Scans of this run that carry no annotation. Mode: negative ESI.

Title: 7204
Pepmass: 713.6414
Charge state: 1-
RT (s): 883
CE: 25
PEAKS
83.993 (38.45%)
157.057 (47.02%)
227.997 (41.04%)
286.833 (45.12%)
301.210 (100.00%)
$$$$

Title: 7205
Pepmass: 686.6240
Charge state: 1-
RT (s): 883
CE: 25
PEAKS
97.127 (30.00%)
301.203 (100.00%)
301.245 (69.73%)
518.443 (27.47%)
550.867 (33.20%)
553.857 (28.86%)
686.624 (63.13%)
$$$$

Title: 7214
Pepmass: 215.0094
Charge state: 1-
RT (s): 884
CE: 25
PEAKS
214.970 (0.52%)
215.009 (100.00%)
215.048 (0.60%)
215.059 (0.87%)
215.127 (0.82%)
$$$$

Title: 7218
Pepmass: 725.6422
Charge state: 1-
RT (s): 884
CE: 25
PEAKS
196.134 (41.92%)
301.209 (100.00%)
301.245 (69.82%)
677.838 (48.36%)
$$$$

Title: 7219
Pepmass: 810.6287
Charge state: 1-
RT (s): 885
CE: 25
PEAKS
78.958 (11.11%)
78.963 (5.91%)
100.932 (6.79%)
112.985 (7.16%)
115.920 (100.00%)
144.907 (5.86%)
152.995 (21.96%)
158.974 (78.96%)
168.055 (6.85%)
187.958 (6.38%)
241.217 (38.67%)
273.796 (6.45%)
279.128 (5.87%)
279.234 (11.60%)
281.129 (6.14%)
283.264 (61.47%)
301.224 (20.91%)
303.233 (24.07%)
328.284 (6.05%)
419.257 (38.48%)
437.266 (15.30%)
619.894 (5.82%)
692.210 (6.37%)
723.496 (41.85%)
742.539 (8.32%)
$$$$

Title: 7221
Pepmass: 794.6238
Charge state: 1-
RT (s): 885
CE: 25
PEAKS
115.920 (6.78%)
132.106 (6.04%)
158.975 (6.65%)
258.957 (6.42%)
303.232 (18.51%)
779.599 (100.00%)
794.630 (54.44%)
$$$$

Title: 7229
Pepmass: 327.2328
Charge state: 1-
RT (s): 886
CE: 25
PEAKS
75.008 (20.09%)
110.943 (12.71%)
115.017 (11.58%)
156.845 (14.72%)
229.196 (19.67%)
261.020 (12.96%)
281.250 (14.12%)
283.243 (67.04%)
301.222 (46.34%)
327.230 (100.00%)
$$$$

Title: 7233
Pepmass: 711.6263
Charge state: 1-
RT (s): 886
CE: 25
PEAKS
110.945 (8.22%)
131.043 (8.34%)
172.178 (7.55%)
265.703 (7.24%)
285.796 (9.26%)
557.291 (7.92%)
665.654 (100.00%)
$$$$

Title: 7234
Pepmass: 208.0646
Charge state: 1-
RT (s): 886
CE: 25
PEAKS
86.916 (1.37%)
125.895 (1.44%)
144.909 (1.50%)
164.107 (3.51%)
164.895 (1.44%)
176.858 (3.57%)
208.064 (100.00%)
$$$$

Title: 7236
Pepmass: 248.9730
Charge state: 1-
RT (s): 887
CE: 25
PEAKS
112.985 (3.23%)
248.973 (100.00%)
$$$$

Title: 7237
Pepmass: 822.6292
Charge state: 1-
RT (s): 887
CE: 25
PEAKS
99.925 (2.99%)
100.933 (11.38%)
110.939 (1.08%)
115.920 (100.00%)
116.927 (1.75%)
158.975 (73.68%)
301.211 (2.44%)
$$$$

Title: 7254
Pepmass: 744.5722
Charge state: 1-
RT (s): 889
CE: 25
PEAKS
78.918 (8.31%)
80.916 (100.00%)
110.940 (3.90%)
279.232 (4.27%)
281.247 (11.55%)
301.198 (4.43%)
301.234 (10.61%)
363.422 (3.29%)
386.142 (4.04%)
$$$$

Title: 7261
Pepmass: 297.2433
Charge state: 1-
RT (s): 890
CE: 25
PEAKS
196.871 (2.90%)
297.243 (100.00%)
$$$$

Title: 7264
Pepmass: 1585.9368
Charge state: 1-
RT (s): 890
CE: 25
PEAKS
76.608 (11.35%)
133.456 (13.18%)
135.929 (10.27%)
172.400 (12.79%)
232.272 (11.08%)
279.233 (96.83%)
301.224 (69.43%)
401.636 (12.67%)
415.229 (17.99%)
422.513 (14.14%)
853.430 (33.74%)
901.440 (22.80%)
1406.442 (15.52%)
1517.953 (100.00%)
$$$$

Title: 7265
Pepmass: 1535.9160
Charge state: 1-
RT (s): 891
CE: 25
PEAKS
110.632 (15.49%)
126.625 (17.47%)
154.787 (16.97%)
234.716 (14.89%)
252.326 (14.50%)
269.560 (13.57%)
279.233 (75.49%)
301.220 (54.64%)
341.953 (21.30%)
539.466 (19.45%)
851.421 (26.98%)
853.431 (24.08%)
1467.925 (100.00%)
$$$$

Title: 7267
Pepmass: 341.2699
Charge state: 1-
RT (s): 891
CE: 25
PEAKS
75.008 (100.00%)
117.098 (16.78%)
159.026 (19.90%)
231.285 (19.02%)
239.041 (63.43%)
281.088 (65.72%)
283.264 (43.65%)
297.243 (66.75%)
301.206 (21.12%)
341.270 (35.45%)
$$$$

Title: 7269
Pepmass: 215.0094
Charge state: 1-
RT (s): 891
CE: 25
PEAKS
214.960 (0.84%)
215.009 (100.00%)
215.048 (0.59%)
215.058 (0.63%)
215.128 (0.99%)
$$$$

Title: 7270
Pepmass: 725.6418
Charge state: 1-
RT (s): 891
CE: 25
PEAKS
118.112 (79.14%)
121.934 (75.88%)
219.276 (82.58%)
230.945 (79.51%)
273.256 (77.44%)
301.224 (100.00%)
429.356 (80.64%)
459.019 (72.24%)
$$$$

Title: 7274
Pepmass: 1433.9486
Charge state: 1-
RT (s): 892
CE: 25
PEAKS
78.958 (19.97%)
105.875 (5.87%)
152.995 (40.33%)
265.217 (37.45%)
279.233 (100.00%)
301.224 (20.68%)
361.851 (6.45%)
401.213 (10.27%)
415.225 (31.32%)
433.237 (15.08%)
681.459 (24.76%)
695.464 (26.00%)
1187.892 (6.26%)
1375.273 (5.96%)
1433.968 (26.90%)
$$$$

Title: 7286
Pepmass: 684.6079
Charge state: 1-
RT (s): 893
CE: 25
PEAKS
195.841 (41.28%)
269.742 (38.06%)
301.204 (100.00%)
301.246 (86.47%)
444.884 (31.59%)
$$$$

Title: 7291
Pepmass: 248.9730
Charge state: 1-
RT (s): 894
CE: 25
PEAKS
112.985 (5.22%)
154.973 (0.78%)
248.973 (100.00%)
$$$$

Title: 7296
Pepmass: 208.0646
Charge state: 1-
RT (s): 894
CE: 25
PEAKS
123.011 (1.69%)
164.107 (3.12%)
175.072 (1.46%)
176.860 (2.43%)
208.064 (100.00%)
$$$$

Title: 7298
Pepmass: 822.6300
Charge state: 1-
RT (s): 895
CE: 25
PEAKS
100.932 (12.45%)
115.920 (100.00%)
158.975 (63.38%)
227.251 (15.80%)
301.224 (91.65%)
$$$$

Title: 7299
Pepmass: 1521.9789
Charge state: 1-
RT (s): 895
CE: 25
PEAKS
78.958 (20.80%)
125.079 (6.67%)
133.300 (7.72%)
152.995 (35.21%)
279.233 (100.00%)
280.236 (7.56%)
301.231 (15.45%)
305.248 (21.17%)
415.225 (43.43%)
433.236 (15.80%)
441.244 (8.54%)
721.488 (16.47%)
743.464 (20.83%)
1521.968 (44.51%)
$$$$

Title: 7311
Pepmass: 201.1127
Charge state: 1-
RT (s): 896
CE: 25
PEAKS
86.013 (3.46%)
97.028 (5.51%)
99.924 (4.63%)
112.939 (4.35%)
128.851 (4.15%)
139.076 (7.24%)
139.112 (32.01%)
141.055 (4.55%)
155.142 (5.35%)
157.086 (17.93%)
158.892 (15.64%)
159.894 (5.05%)
183.065 (4.79%)
183.102 (21.09%)
191.791 (3.72%)
201.113 (100.00%)
$$$$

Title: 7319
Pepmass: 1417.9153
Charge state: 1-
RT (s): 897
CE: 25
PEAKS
152.995 (15.08%)
172.990 (5.66%)
186.893 (5.69%)
219.768 (5.44%)
227.201 (11.61%)
252.854 (6.62%)
253.216 (19.71%)
279.233 (50.44%)
301.222 (22.50%)
389.207 (12.41%)
415.223 (9.95%)
725.489 (7.68%)
801.407 (14.92%)
827.430 (17.88%)
853.444 (16.66%)
953.872 (6.88%)
1417.914 (100.00%)
$$$$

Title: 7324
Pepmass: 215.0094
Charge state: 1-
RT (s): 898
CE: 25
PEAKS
214.961 (0.62%)
214.970 (0.57%)
215.009 (100.00%)
215.048 (0.52%)
215.059 (0.79%)
215.128 (0.82%)
$$$$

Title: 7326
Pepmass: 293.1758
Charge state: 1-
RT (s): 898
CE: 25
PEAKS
79.065 (1.34%)
168.050 (1.49%)
176.826 (1.54%)
193.159 (13.12%)
220.147 (14.97%)
221.129 (2.37%)
221.154 (72.66%)
226.823 (1.41%)
236.077 (3.19%)
236.105 (100.00%)
236.133 (2.64%)
249.186 (8.30%)
277.790 (1.35%)
293.178 (57.91%)
$$$$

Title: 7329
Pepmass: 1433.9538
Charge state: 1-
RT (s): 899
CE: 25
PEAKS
78.958 (20.84%)
152.995 (35.62%)
202.200 (9.13%)
265.216 (31.96%)
279.233 (100.00%)
355.826 (10.29%)
386.706 (12.66%)
415.224 (34.69%)
433.234 (13.02%)
436.314 (10.30%)
503.770 (10.21%)
541.641 (9.43%)
568.405 (12.63%)
681.445 (24.65%)
695.465 (24.45%)
1308.270 (11.57%)
1422.627 (12.48%)
1433.956 (48.51%)
$$$$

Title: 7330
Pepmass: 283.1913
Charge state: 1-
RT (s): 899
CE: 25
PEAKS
95.077 (9.48%)
146.023 (8.75%)
227.095 (11.21%)
227.118 (18.39%)
239.202 (12.34%)
265.180 (17.97%)
283.195 (100.00%)
$$$$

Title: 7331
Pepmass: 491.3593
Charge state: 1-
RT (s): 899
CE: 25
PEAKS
110.940 (26.73%)
197.022 (28.61%)
263.201 (26.22%)
301.199 (64.65%)
301.242 (100.00%)
343.672 (26.32%)
395.922 (28.47%)
$$$$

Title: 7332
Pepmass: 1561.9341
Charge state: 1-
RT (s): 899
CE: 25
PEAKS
78.454 (18.73%)
88.813 (22.33%)
144.880 (21.01%)
279.234 (69.04%)
553.685 (25.27%)
642.775 (21.36%)
853.432 (31.76%)
924.838 (24.37%)
1493.939 (100.00%)
$$$$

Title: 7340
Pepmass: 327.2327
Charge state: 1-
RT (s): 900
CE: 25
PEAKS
75.008 (12.61%)
106.966 (10.44%)
110.949 (12.19%)
191.925 (8.95%)
283.244 (58.30%)
301.220 (35.23%)
327.231 (100.00%)
$$$$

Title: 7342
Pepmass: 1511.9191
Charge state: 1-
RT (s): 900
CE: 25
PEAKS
85.048 (5.43%)
152.995 (12.71%)
225.203 (5.32%)
253.217 (20.23%)
279.233 (56.01%)
301.210 (14.86%)
301.245 (8.54%)
415.227 (11.58%)
568.014 (7.15%)
827.425 (19.73%)
853.442 (17.64%)
885.434 (7.47%)
1443.933 (100.00%)
1484.220 (6.75%)
$$$$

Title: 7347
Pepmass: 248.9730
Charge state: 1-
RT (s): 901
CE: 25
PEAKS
248.973 (100.00%)
249.035 (0.95%)
$$$$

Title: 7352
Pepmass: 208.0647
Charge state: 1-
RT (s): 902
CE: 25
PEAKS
110.943 (2.95%)
153.131 (2.26%)
164.107 (4.18%)
168.058 (2.28%)
176.858 (3.16%)
187.015 (2.53%)
201.127 (2.22%)
208.064 (100.00%)
$$$$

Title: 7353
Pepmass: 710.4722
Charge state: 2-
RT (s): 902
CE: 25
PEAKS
81.851 (3.34%)
84.760 (3.13%)
93.270 (2.83%)
109.124 (3.14%)
130.379 (2.87%)
140.017 (3.00%)
152.995 (8.95%)
184.388 (3.03%)
216.839 (3.17%)
253.217 (32.30%)
254.220 (5.04%)
279.233 (100.00%)
280.236 (24.26%)
301.238 (10.47%)
389.210 (6.06%)
415.222 (14.27%)
416.227 (4.03%)
506.562 (3.11%)
574.558 (3.70%)
664.663 (18.76%)
665.673 (4.29%)
778.909 (3.42%)
$$$$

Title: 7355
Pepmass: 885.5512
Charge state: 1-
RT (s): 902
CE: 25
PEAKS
114.890 (14.14%)
231.280 (13.78%)
241.010 (15.76%)
419.255 (17.82%)
885.556 (100.00%)
$$$$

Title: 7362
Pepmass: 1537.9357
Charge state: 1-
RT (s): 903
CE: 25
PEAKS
78.675 (11.43%)
95.666 (9.78%)
98.328 (9.66%)
105.337 (11.25%)
152.995 (15.39%)
197.932 (10.36%)
279.233 (86.08%)
301.219 (32.32%)
415.224 (20.67%)
570.247 (10.30%)
639.014 (10.56%)
853.438 (46.12%)
1469.945 (100.00%)
$$$$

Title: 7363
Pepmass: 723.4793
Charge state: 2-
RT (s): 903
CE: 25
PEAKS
152.995 (7.41%)
279.233 (100.00%)
280.236 (9.17%)
415.226 (17.65%)
416.230 (2.33%)
592.366 (2.11%)
677.667 (3.12%)
723.482 (2.18%)
751.496 (1.25%)
1167.730 (2.41%)
$$$$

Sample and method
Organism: Mus musculus
Instrument: Thermo Q Exactive Plus Orbitrap
Study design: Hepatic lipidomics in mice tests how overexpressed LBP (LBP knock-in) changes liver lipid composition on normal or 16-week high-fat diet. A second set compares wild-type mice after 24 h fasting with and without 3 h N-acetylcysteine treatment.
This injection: method: negative mode, reversed phase C18; genotype: wild type; treatment: 24 h fasting, no NAC; material: liver; chromatography: Reversed phase; ACQUITY UPLC CSH C18 (100 x 2.1mm,1.7um)
Title: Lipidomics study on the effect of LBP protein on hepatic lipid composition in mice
